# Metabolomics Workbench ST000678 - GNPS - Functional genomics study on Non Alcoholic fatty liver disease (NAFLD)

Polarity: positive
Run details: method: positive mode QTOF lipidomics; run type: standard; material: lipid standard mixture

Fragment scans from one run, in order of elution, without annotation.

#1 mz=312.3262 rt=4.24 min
peakList = [
    (59.0637,1),
    (102.1300,1),
    (149.0222,2),
    (183.1053,1),
    (205.0858,2),
    (221.1181,2),
    (277.1881,3),
    (277.2095,1),
    (295.1990,19),
    (312.3251,100)
]

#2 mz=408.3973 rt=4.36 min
peakList = [
    (71.0875,3),
    (113.1323,4),
    (149.0230,100),
    (167.0344,17),
    (261.1480,5),
    (279.1584,13),
    (391.2832,93),
    (408.3942,3)
]

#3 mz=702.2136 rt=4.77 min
peakList = [
    (207.0310,3),
    (223.0628,10),
    (266.9981,7),
    (281.0500,12),
    (297.0815,7),
    (315.0927,3),
    (341.0170,18),
    (355.0681,45),
    (371.0999,47),
    (429.0876,33),
    (445.1188,34),
    (463.1282,2),
    (503.1066,2),
    (519.1368,3),
    (651.1402,2),
    (667.1745,12),
    (685.1855,2),
    (702.2114,100)
]

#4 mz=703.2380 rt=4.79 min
peakList = [
    (223.0626,25),
    (224.0630,11),
    (266.9986,15),
    (267.9985,10),
    (281.0510,24),
    (282.0510,18),
    (297.0819,15),
    (298.0817,12),
    (341.0164,32),
    (342.0172,32),
    (355.0685,74),
    (356.0685,83),
    (371.0999,78),
    (372.1005,100),
    (429.0876,44),
    (430.0878,80),
    (445.1191,41),
    (446.1179,91),
    (520.1380,8),
    (652.1451,7),
    (668.1749,42),
    (686.1870,9)
]

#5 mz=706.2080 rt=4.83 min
peakList = [
    (283.0508,4),
    (343.0150,7),
    (345.0103,4),
    (355.0664,5),
    (356.0712,5),
    (357.0645,14),
    (358.0681,6),
    (359.0666,7),
    (371.0967,4),
    (372.1028,4),
    (373.0992,17),
    (374.1025,8),
    (375.1003,9),
    (431.0829,11),
    (432.0904,5),
    (433.0838,11),
    (446.1147,4),
    (447.1198,11),
    (448.1172,6),
    (449.1145,12),
    (671.1731,12),
    (706.2072,100)
]

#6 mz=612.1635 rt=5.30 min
peakList = [
    (207.0330,8),
    (223.0630,22),
    (267.0014,7),
    (281.0506,100),
    (297.0820,61),
    (299.0611,9),
    (355.0699,78),
    (371.0961,4),
    (373.0804,7),
    (487.0563,5),
    (595.1344,32),
    (612.1635,96)
]

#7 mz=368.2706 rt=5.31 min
peakList = [
    (88.1133,100),
    (89.1161,38),
    (90.1174,9),
    (101.0606,4),
    (165.9799,3),
    (199.9661,24),
    (225.1172,3),
    (281.1917,4),
    (305.9792,7),
    (323.3150,8),
    (333.2862,13),
    (351.2415,24),
    (351.2769,3),
    (368.2668,44)
]

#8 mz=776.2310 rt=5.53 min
peakList = [
    (207.0319,1),
    (223.0634,4),
    (266.9990,5),
    (281.0495,14),
    (297.0824,5),
    (341.0160,12),
    (355.0697,32),
    (371.1012,35),
    (389.1128,3),
    (415.0339,2),
    (429.0879,18),
    (445.1182,22),
    (503.1063,13),
    (519.1385,5),
    (725.1602,1),
    (741.1918,17),
    (776.2305,100)
]

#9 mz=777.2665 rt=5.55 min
peakList = [
    (223.0627,19),
    (266.9980,16),
    (267.9973,9),
    (281.0506,46),
    (282.0505,30),
    (297.0819,18),
    (298.0826,11),
    (341.0174,37),
    (342.0173,31),
    (355.0694,92),
    (356.0695,89),
    (371.1007,100),
    (372.1016,100),
    (429.0888,42),
    (430.0882,55),
    (445.1188,48),
    (446.1205,68),
    (503.1082,25),
    (504.1080,51),
    (519.1382,10),
    (520.1416,19),
    (742.1953,84)
]

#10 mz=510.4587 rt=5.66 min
peakList = [
    (59.0631,17),
    (88.1167,1),
    (104.1129,1),
    (119.0282,2),
    (175.1332,1),
    (184.0718,2),
    (195.0944,1),
    (223.0911,1),
    (409.2751,2),
    (450.3251,1),
    (452.4142,5),
    (469.3208,14),
    (475.3632,2),
    (475.4386,2),
    (492.4373,1),
    (493.2489,2),
    (493.2896,1),
    (493.3392,2),
    (493.3891,6),
    (493.4056,2),
    (493.4401,2),
    (510.4633,100)
]

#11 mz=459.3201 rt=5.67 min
peakList = [
    (59.0603,3),
    (69.0465,22),
    (88.1137,4),
    (149.0267,8),
    (301.1403,100),
    (316.1854,4),
    (381.0726,3),
    (398.9015,3),
    (442.3288,22)
]

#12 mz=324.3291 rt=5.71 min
peakList = [
    (86.0967,3),
    (121.0325,1),
    (149.0230,40),
    (205.0859,18),
    (222.9743,1),
    (223.1113,2),
    (240.0945,1),
    (279.0973,9),
    (279.1607,38),
    (289.1609,2),
    (307.1409,2),
    (307.1837,4),
    (307.2303,6),
    (307.2597,2),
    (324.3272,100)
]

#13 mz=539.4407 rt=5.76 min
peakList = [
    (59.0626,70),
    (88.1135,100),
    (105.0313,18),
    (125.1090,3),
    (175.1074,12),
    (209.0813,17),
    (261.1068,63),
    (261.1286,10),
    (479.1259,13),
    (495.2957,20)
]

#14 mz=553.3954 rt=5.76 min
peakList = [
    (59.0678,4),
    (163.1210,4),
    (313.1817,100),
    (477.2247,9),
    (495.2219,4)
]

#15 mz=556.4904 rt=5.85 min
peakList = [
    (88.0809,1),
    (88.1130,39),
    (89.0617,2),
    (133.0838,3),
    (177.1119,3),
    (251.0924,2),
    (269.1061,3),
    (278.1448,2),
    (371.2250,18),
    (498.3880,1),
    (521.3074,2),
    (521.3411,3),
    (521.3898,4),
    (539.4046,11),
    (539.4375,2),
    (556.4910,100)
]

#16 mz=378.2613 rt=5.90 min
peakList = [
    (83.0876,7),
    (100.1133,72),
    (177.1444,5),
    (256.9655,9),
    (257.9251,5),
    (257.9709,8),
    (262.0511,7),
    (282.9891,4),
    (284.9687,17),
    (295.1765,9),
    (296.9989,4),
    (317.9641,7),
    (318.0244,11),
    (343.0766,4),
    (343.1720,5),
    (343.2177,6),
    (343.2387,5),
    (360.0909,5),
    (361.0999,8),
    (361.2412,13),
    (361.3052,13),
    (378.2631,100)
]

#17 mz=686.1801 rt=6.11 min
peakList = [
    (149.0231,3),
    (207.0342,4),
    (223.0633,10),
    (266.9966,6),
    (267.0079,4),
    (281.0530,21),
    (297.0803,11),
    (341.0182,5),
    (355.0693,70),
    (369.9342,2),
    (371.1014,50),
    (391.2817,9),
    (429.0830,10),
    (429.1102,3),
    (669.1489,8),
    (686.1846,100)
]

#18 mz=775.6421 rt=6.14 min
peakList = [
    (184.0733,19),
    (717.5897,100),
    (775.6433,19)
]

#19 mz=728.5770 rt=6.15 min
peakList = [
    (184.0738,28),
    (534.5265,3),
    (556.5054,20),
    (556.5320,3),
    (680.4810,11),
    (680.5030,30),
    (699.0363,5),
    (717.5891,100),
    (728.5827,38)
]

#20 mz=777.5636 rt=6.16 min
peakList = [
    (184.0735,13),
    (185.0749,4),
    (680.4992,4),
    (718.5909,16),
    (719.5947,100),
    (739.5731,9),
    (747.5497,5),
    (777.5618,14)
]

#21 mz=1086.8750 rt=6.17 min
peakList = [
    (184.0745,9),
    (680.4871,3),
    (680.5093,6),
    (717.5862,100),
    (718.5890,6),
    (739.5686,57),
    (740.5734,4),
    (1086.8716,54)
]

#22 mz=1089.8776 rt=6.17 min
peakList = [
    (540.5291,3),
    (664.5164,4),
    (680.4802,5),
    (680.5031,7),
    (723.5972,21),
    (739.5676,90),
    (740.5678,7),
    (1089.8734,100)
]

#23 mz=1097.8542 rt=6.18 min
peakList = [
    (556.5056,5),
    (680.4933,15),
    (739.5708,100),
    (740.5731,3),
    (1097.8597,71)
]

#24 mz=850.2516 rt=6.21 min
peakList = [
    (221.0843,1),
    (223.0627,3),
    (266.9986,3),
    (281.0509,8),
    (297.0825,3),
    (341.0178,8),
    (355.0699,33),
    (371.1010,27),
    (415.0362,1),
    (429.0894,13),
    (445.1184,18),
    (503.1070,5),
    (519.1392,3),
    (577.1267,3),
    (815.2104,17),
    (850.2504,100)
]

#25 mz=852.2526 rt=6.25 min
peakList = [
    (223.0629,1),
    (267.0002,1),
    (281.0509,3),
    (283.0510,2),
    (341.0170,3),
    (342.0167,2),
    (343.0168,2),
    (355.0701,12),
    (356.0696,6),
    (357.0678,9),
    (371.1012,9),
    (372.1030,5),
    (373.1002,7),
    (429.0879,4),
    (430.0885,2),
    (431.0876,4),
    (445.1216,5),
    (446.1199,3),
    (447.1192,5),
    (505.1031,2),
    (817.2127,13),
    (852.2504,100)
]

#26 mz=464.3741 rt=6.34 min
peakList = [
    (74.0981,50),
    (149.0223,9),
    (171.1439,3),
    (341.0306,2),
    (343.0255,8),
    (354.3742,5),
    (354.3946,2),
    (417.3077,9),
    (417.3269,10),
    (429.0909,4),
    (431.0959,9),
    (447.1202,6),
    (447.2210,3),
    (447.3416,7),
    (447.3661,6),
    (464.3715,100)
]

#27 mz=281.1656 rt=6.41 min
peakList = [
    (122.0320,7),
    (123.0316,3),
    (149.0228,53),
    (150.0265,82),
    (151.0274,100),
    (205.0924,5),
    (206.0906,10),
    (207.0877,24),
    (281.1659,35)
]

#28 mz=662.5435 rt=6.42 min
peakList = [
    (59.0622,5),
    (301.1367,1),
    (525.2420,1),
    (645.4028,3),
    (662.5479,100)
]

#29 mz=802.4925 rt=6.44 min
peakList = [
    (223.9727,3),
    (445.1991,9),
    (532.2339,13),
    (579.5447,3),
    (715.4539,36),
    (802.4938,100)
]

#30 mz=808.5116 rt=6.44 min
peakList = [
    (184.0709,2),
    (451.2231,2),
    (721.4720,32),
    (750.4790,1),
    (808.5002,100)
]
